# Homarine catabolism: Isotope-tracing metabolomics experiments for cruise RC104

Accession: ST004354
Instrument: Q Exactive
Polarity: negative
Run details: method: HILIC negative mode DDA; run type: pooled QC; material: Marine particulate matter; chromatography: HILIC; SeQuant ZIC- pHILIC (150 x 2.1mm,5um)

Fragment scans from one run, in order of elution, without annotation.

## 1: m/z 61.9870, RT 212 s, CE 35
M/Z;height
61.9872;100
61.9952;31
60.9919;1

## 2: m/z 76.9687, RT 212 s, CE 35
M/Z;height
76.9688;100
59.9841;3
59.9661;3

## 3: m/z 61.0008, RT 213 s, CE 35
M/Z;height
60.9919;100

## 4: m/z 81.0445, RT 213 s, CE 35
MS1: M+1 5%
M/Z;height
81.0446;100
65.0133;18
64.0180;6

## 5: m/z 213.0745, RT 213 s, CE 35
M/Z;height
213.0780;100
64.9691;19
149.1156;11
63.9612;10
147.0999;7
142.0042;4
141.0006;4
93.0527;3
92.0493;3
136.0428;2
157.0152;2
137.0464;1
156.0117;1
148.1123;1
65.9685;1
146.0965;1
66.9649;1

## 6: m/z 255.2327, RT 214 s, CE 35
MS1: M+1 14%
M/Z;height
255.2329;100
214.4564;1

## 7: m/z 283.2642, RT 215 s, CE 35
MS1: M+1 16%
M/Z;height
283.2643;100
220.1430;1

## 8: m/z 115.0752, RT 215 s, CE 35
M/Z;height
115.0754;100
97.9301;33
73.0395;12
71.0127;10
71.0491;6
51.0085;6
97.8645;6
88.0336;5
74.9926;5
60.9332;5
53.9513;5
51.0000;4

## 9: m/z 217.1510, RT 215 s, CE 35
M/Z;height
116.9277;100
145.0115;89
199.8515;72
104.9213;70
59.9580;64
133.9586;63

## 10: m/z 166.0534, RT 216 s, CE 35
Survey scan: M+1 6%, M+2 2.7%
M/Z;height
166.0536;100
79.9562;48
80.9640;3

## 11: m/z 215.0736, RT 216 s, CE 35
M/Z;height
215.0737;100
66.9648;23
149.1156;13
65.9570;12
85.0283;10
147.0999;7
144.0081;6
143.9998;4
142.9963;4
93.0527;4
138.0385;3
92.0493;2
112.0154;2
159.0111;2
139.0419;2
171.0191;1
113.0232;1
158.0074;1

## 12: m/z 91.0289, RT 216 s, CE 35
M/Z;height
91.0290;100
74.9896;37
50.0024;19
59.9661;6
75.9610;6
64.0181;3
65.0133;2
68.8988;2
82.0582;2
75.0616;2
76.9521;2
